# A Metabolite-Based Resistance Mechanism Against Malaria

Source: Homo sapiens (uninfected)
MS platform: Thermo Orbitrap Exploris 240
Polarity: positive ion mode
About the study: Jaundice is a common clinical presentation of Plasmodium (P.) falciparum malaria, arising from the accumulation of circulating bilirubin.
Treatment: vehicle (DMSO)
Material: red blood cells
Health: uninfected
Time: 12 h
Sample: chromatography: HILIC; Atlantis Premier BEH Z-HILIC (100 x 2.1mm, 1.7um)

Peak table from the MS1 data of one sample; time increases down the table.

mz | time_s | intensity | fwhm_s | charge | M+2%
341.2427 | 287 | 6.9e4 | 30 | - | -
106.0860 | 288 | 3.9e5 | 5 | - | -
420.3312 | 288 | 6.0e4 | 86 | - | -
60.0443 | 288 | 4.8e5 | 6 | - | -
172.1328 | 289 | 3.4e5 | 56 | - | -
205.1196 | 289 | 2.9e5 | 8 | - | -
172.1023 | 289 | 6.2e4 | 9 | - | -
200.1278 | 290 | 4.8e5 | 12 | - | -
281.1490 | 290 | 2.0e5 | 15 | - | -
166.0809 | 290 | 1.6e5 | 5 | - | -
168.0901 | 290 | 9.7e4 | 16 | - | -
196.0939 | 290 | 8.0e4 | 13 | - | -
152.0564 | 291 | 3.3e5 | 14 | - | -
174.0383 | 291 | 2.5e5 | 13 | - | -
172.1101 | 291 | 8.6e4 | 14 | - | -
558.2004 | 291 | 6.5e4 | 16 | - | -
192.0105 | 291 | 5.9e4 | 15 | - | -
302.1163 | 292 | 3.3e5 | 18 | 1 | -
92.1100 | 292 | 2.4e5 | 6 | - | -
149.0594 | 292 | 1.4e5 | 17 | - | -
194.1170 | 292 | 1.1e5 | 5 | - | -
495.3417 | 292 | 9.2e4 | 20 | 1 | -
205.1197 | 293 | 5.0e5 | 4 | - | -
171.1027 | 293 | 4.1e5 | 11 | - | -
171.1489 | 293 | 3.1e5 | 124 | - | -
787.2740 | 293 | 1.9e5 | 16 | 1 | -
103.0540 | 293 | 7.4e4 | 12 | - | -
155.0795 | 293 | 6.9e4 | 17 | - | -
205.1283 | 294 | 3.6e5 | 11 | - | -
90.0547 | 294 | 2.0e5 | 210 | - | -
100.1119 | 294 | 1.2e5 | 9 | - | -
210.0494 | 294 | 7.5e4 | 17 | - | -
167.0830 | 294 | 7.3e4 | 18 | - | -
336.1694 | 294 | 7.2e4 | 19 | - | -
131.0489 | 294 | 7.1e4 | 14 | - | -
681.4819 | 294 | 6.5e4 | 40 | - | -
204.1130 | 295 | 4.5e5 | 10 | - | -
781.2538 | 295 | 3.5e5 | 17 | 1 | -
166.0905 | 295 | 1.6e5 | 14 | - | -
166.0822 | 295 | 1.5e5 | 5 | - | -
145.0492 | 295 | 1.4e5 | 8 | - | -
172.1109 | 295 | 1.0e5 | 14 | - | -
293.1353 | 295 | 8.4e4 | 21 | - | -
173.1030 | 295 | 6.7e4 | 11 | - | -
190.0859 | 295 | 5.9e4 | 17 | - | -
190.9787 | 295 | 5.7e4 | 8 | - | -
190.1434 | 296 | 6.8e4 | 23 | - | -
137.0707 | 297 | 3.9e5 | 16 | - | -
224.1279 | 297 | 1.6e5 | 14 | - | -
76.0391 | 298 | 3.3e5 | 38 | - | -
132.0982 | 298 | 2.5e5 | 11 | - | -
120.1017 | 298 | 8.0e4 | 14 | - | -
204.1343 | 299 | 2.9e5 | 9 | - | -
184.9852 | 299 | 2.6e5 | 81 | - | -
204.1082 | 299 | 2.4e5 | 4 | - | -
100.1118 | 299 | 1.2e5 | 4 | - | -
182.1285 | 299 | 6.6e4 | 25 | - | -
85.0276 | 300 | 1.8e5 | 28 | - | -
170.1172 | 300 | 1.4e5 | 110 | - | -
212.1059 | 300 | 9.1e4 | 29 | - | -
615.1832 | 300 | 7.3e4 | 33 | - | -
244.1903 | 300 | 7.1e4 | 36 | - | -
92.1100 | 301 | 4.5e5 | 8 | - | -
663.4523 | 301 | 6.5e4 | 26 | - | -
94.0649 | 301 | 6.0e4 | 19 | - | -
158.1173 | 302 | 4.4e5 | 20 | 1 | -
132.0983 | 302 | 3.0e5 | 8 | - | -
85.0267 | 302 | 1.4e5 | 26 | - | -
243.1698 | 302 | 1.1e5 | 24 | - | -
162.1121 | 302 | 8.9e4 | 13 | - | -
226.1799 | 302 | 5.9e4 | 41 | - | -
85.0282 | 302 | 3.0e5 | 12 | - | -
619.1625 | 302 | 1.4e5 | 34 | 1 | -
100.1118 | 302 | 1.1e5 | 4 | - | -
102.0905 | 302 | 7.4e4 | 18 | - | -
204.1378 | 303 | 2.0e5 | 13 | - | -
204.1023 | 303 | 1.2e5 | 27 | - | -
60.0797 | 303 | 5.8e4 | 15 | - | -
198.1600 | 303 | 5.7e4 | 31 | - | -
134.1083 | 304 | 8.6e4 | 18 | - | -
173.1281 | 304 | 8.4e4 | 15 | - | -
102.0905 | 304 | 6.3e4 | 20 | - | -
204.1356 | 305 | 2.4e5 | 5 | - | -
461.3577 | 305 | 2.1e5 | 22 | 1 | -
145.0493 | 306 | 2.0e5 | 21 | - | -
754.2864 | 306 | 1.0e5 | 14 | 1 | -
234.0265 | 306 | 8.7e4 | 16 | - | -
354.3105 | 306 | 5.8e4 | 11 | - | -
794.5461 | 306 | 5.8e4 | 23 | - | -
204.1324 | 307 | 3.9e5 | 20 | - | -
407.2380 | 307 | 1.5e5 | 18 | - | -
319.1156 | 307 | 9.7e4 | 17 | - | -
275.0531 | 307 | 8.5e4 | 16 | - | -
749.2755 | 307 | 8.0e4 | 17 | - | -
89.0707 | 307 | 5.8e4 | 14 | - | -
138.1154 | 308 | 2.5e5 | 18 | - | -
204.1614 | 309 | 1.5e5 | 18 | - | -
204.0983 | 309 | 1.1e5 | 6 | - | -
100.1119 | 309 | 1.1e5 | 6 | - | -
397.1533 | 309 | 5.8e4 | 26 | - | -
748.2729 | 310 | 3.3e5 | 15 | - | -
204.0827 | 310 | 1.8e5 | 16 | - | -
132.1061 | 310 | 1.4e5 | 8 | - | -
204.1086 | 310 | 1.2e5 | 15 | - | -
319.2222 | 310 | 9.9e4 | 14 | - | -
294.1556 | 310 | 5.8e4 | 16 | - | -
176.0655 | 310 | 5.7e4 | 14 | - | -
85.0283 | 311 | 3.0e5 | 7 | - | -
100.1118 | 311 | 1.1e5 | 4 | - | -
198.1599 | 311 | 6.3e4 | 28 | - | -
452.3209 | 311 | 5.9e4 | 62 | - | -
83.0602 | 312 | 2.4e5 | 33 | - | -
204.1041 | 312 | 1.2e5 | 12 | - | -
139.1224 | 312 | 7.9e4 | 12 | - | -
240.1518 | 312 | 7.5e4 | 23 | - | -
160.0965 | 312 | 6.3e4 | 21 | - | -
155.1064 | 312 | 5.7e4 | 9 | - | -
307.0433 | 313 | 7.5e4 | 15 | - | -
84.0806 | 314 | 7.3e4 | 10 | - | -
226.1046 | 314 | 7.0e4 | 8 | - | -
195.1224 | 315 | 4.4e5 | 9 | - | -
194.1170 | 315 | 1.3e5 | 23 | - | -
144.9819 | 315 | 1.3e5 | 120 | - | -
204.1610 | 315 | 6.5e4 | 6 | - | -
204.1995 | 315 | 5.9e4 | 6 | - | -
374.3007 | 316 | 1.1e5 | 14 | - | -
202.1435 | 317 | 2.7e5 | 14 | - | -
707.4896 | 317 | 9.2e4 | 15 | 1 | -
192.1227 | 318 | 5.0e5 | 43 | - | -
195.1224 | 318 | 4.1e5 | 14 | - | -
111.0914 | 318 | 3.0e5 | 35 | - | -
104.1067 | 318 | 1.6e5 | 28 | - | -
242.0786 | 318 | 1.0e5 | 17 | - | -
97.0758 | 318 | 1.0e5 | 37 | - | -
122.0707 | 319 | 6.4e4 | 8 | - | -
159.1489 | 319 | 5.9e4 | 17 | - | -
142.0860 | 320 | 1.1e5 | 13 | - | -
336.1694 | 320 | 5.9e4 | 14 | - | -
60.0442 | 322 | 3.2e5 | 6 | - | -
76.0391 | 323 | 2.9e5 | 6 | - | -
330.0878 | 323 | 8.3e4 | 11 | - | -
260.1058 | 323 | 8.3e4 | 13 | - | -
347.2170 | 324 | 8.4e4 | 25 | - | -
243.2791 | 324 | 6.7e4 | 42 | - | -
188.1390 | 325 | 4.4e5 | 5 | - | -
144.0946 | 325 | 1.2e5 | 27 | 1 | -
139.1223 | 325 | 7.9e4 | 8 | - | -
145.0986 | 327 | 2.8e5 | 11 | 1 | -
132.0984 | 327 | 2.3e5 | 8 | - | -
133.0986 | 327 | 1.1e5 | 6 | - | -
188.1389 | 328 | 5.8e5 | 4 | - | -
60.0442 | 328 | 3.0e5 | 18 | - | -
260.1235 | 330 | 1.2e5 | 12 | - | -
217.1542 | 330 | 6.7e4 | 21 | - | -
747.2697 | 331 | 4.0e5 | 20 | 1 | -
196.1329 | 331 | 8.9e4 | 22 | - | -
69.0697 | 332 | 1.8e5 | 10 | - | -
138.1155 | 334 | 2.5e5 | 17 | - | -
204.0864 | 334 | 6.6e4 | 28 | - | -
116.0816 | 334 | 6.1e4 | 12 | - | -
146.1090 | 335 | 1.7e5 | 4 | - | -
461.3576 | 335 | 1.5e5 | 22 | - | -
234.0267 | 335 | 7.0e4 | 20 | - | -
133.0987 | 336 | 1.8e5 | 11 | - | -
144.0929 | 336 | 1.0e5 | 24 | - | -
144.1247 | 336 | 9.3e4 | 17 | - | -
132.1059 | 337 | 1.8e5 | 14 | - | -
309.1780 | 337 | 1.0e5 | 11 | - | -
319.1155 | 337 | 9.7e4 | 18 | - | -
144.1464 | 337 | 6.3e4 | 8 | - | -
144.1088 | 337 | 1.7e5 | 20 | - | -
368.2190 | 337 | 6.7e4 | 41 | - | -
275.1960 | 337 | 6.0e4 | 12 | - | -
122.0709 | 338 | 1.5e5 | 19 | - | -
274.1216 | 338 | 1.5e5 | 26 | 1 | -
144.0779 | 338 | 1.3e5 | 5 | - | -
325.1519 | 338 | 8.9e4 | 12 | - | -
244.0787 | 338 | 7.4e4 | 9 | - | -
309.1182 | 338 | 6.3e4 | 10 | - | -
279.1335 | 339 | 2.7e5 | 16 | 1 | -
84.0804 | 339 | 1.1e5 | 9 | - | -
130.0861 | 340 | 1.8e5 | 22 | - | -
314.0566 | 340 | 8.9e4 | 16 | - | -
260.0527 | 340 | 7.5e4 | 7 | - | -
166.0835 | 341 | 3.9e5 | 20 | - | -
408.2057 | 341 | 3.6e5 | 10 | 1 | -
759.2694 | 341 | 1.8e5 | 9 | 1 | 18
145.0986 | 342 | 4.4e5 | 14 | - | -
122.0709 | 342 | 1.2e5 | 6 | - | -
144.1111 | 342 | 1.2e5 | 11 | - | -
144.1163 | 342 | 1.0e5 | 9 | - | -
84.0802 | 342 | 9.9e4 | 16 | - | -
144.0864 | 342 | 9.5e4 | 7 | - | -
192.1227 | 343 | 3.4e5 | 10 | - | -
319.2222 | 343 | 1.3e5 | 14 | - | -
144.1095 | 343 | 1.2e5 | 15 | - | -
329.2066 | 344 | 3.5e5 | 8 | 1 | -
145.0988 | 345 | 3.3e5 | 6 | - | -
176.1318 | 346 | 9.0e4 | 6 | - | -
178.0859 | 347 | 7.8e4 | 12 | - | -
